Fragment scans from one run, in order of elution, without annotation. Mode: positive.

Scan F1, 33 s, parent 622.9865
50-100%: 540.0052 | 10-50%: 331.9533 393.9703 413.9766 415.9742 455.9867 475.9944 477.9883 541.0071 558.0166 | 0-10%: 289.9417 351.9580 353.9546 395.9662 478.9923

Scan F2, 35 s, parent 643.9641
50-100%: 602.0289 | 10-50%: 393.9899 396.9989 422.9742 523.7275 574.3916

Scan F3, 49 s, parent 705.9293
50-100%: 602.0226 | 10-50%: 582.0155 644.0070 645.0091 685.9688 690.0023 | 0-10%: 172.9815 267.9561 455.9854 456.9957 477.9956 478.9998 513.3270 517.9991 539.9852 562.0092 598.3083 603.0327 627.9893 668.0010 688.0020 703.9916

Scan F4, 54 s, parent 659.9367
50-100%: 226.9516 242.9230 | 10-50%: 122.9232 158.9623 174.9357 258.8979 275.8885 310.9113 362.9240 378.9008 394.8776 | 0-10%: 106.9485 190.9051 207.0546 223.0387 234.8902 274.8769 304.8939 430.9244 446.8851 462.8600 495.8405

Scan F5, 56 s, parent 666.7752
50-100%: 622.0255 | 10-50%: 242.9257 258.8974 | 0-10%: 106.9479 120.9282 158.9598 260.8927 274.8746 296.9231 310.9123 394.8015 394.8828 431.0500 440.8677 449.8059 452.8836 464.8367 621.9511 623.0270 623.0964 624.0377 658.7679

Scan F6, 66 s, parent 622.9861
50-100%: 540.0049 | 10-50%: 331.9530 393.9691 413.9756 415.9715 455.9862 475.9925 477.9888 541.0065 558.0160 | 0-10%: 125.9915 287.9474 289.9429 290.9247 333.9459 351.9591 353.9553 457.9829 478.9914

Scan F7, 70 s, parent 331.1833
50-100%: 118.0869 214.1288 | 10-50%: 155.0805 | 0-10%: 127.0862 156.0851 197.1040 199.9765 215.1265

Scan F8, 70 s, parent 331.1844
50-100%: 118.0868 155.0813 214.1292 | 10-50%: 197.1015 | 0-10%: 98.0625 119.0905 127.0861 156.0826 173.9588 184.0767 204.9668 215.1351

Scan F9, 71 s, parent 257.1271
50-100%: 140.0682 | 10-50%: 104.1064 124.9993 155.0791 184.0749 | 0-10%: 96.0797 98.0615 105.1090 113.0722 115.0947 118.0841 125.0272 127.0866 141.0883 167.9698 169.9408 184.1639 194.8789 200.9072 205.0676

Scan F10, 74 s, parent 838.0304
50-100%: 217.0674 644.0110 | 10-50%: 645.0104 | 0-10%: 218.0661 235.0803

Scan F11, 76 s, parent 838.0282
50-100%: 217.0661 644.0133 | 10-50%: 645.0127 | 0-10%: 218.0757 219.0413 235.0827 383.9289 430.9983 457.9701 605.8490 612.7850 644.9626

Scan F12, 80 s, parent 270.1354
50-100%: 211.1070 | 10-50%: 141.0642 165.1010 183.1116 210.1236 212.1102 | 0-10%: 98.0605 120.0801 136.0622 164.1193 236.1048

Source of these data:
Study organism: Colostethus panamansis
Acquired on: maXis
Study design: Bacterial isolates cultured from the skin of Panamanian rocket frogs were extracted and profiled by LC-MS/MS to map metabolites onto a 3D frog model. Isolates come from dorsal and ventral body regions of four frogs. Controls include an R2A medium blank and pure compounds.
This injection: extract: ethyl acetate; setting: dorsal skin; medium: R2A broth
Project: 3D molecular cartography of the Panamanian rocket frog Colostethus panamansis (Dendrobatidae)
Keywords: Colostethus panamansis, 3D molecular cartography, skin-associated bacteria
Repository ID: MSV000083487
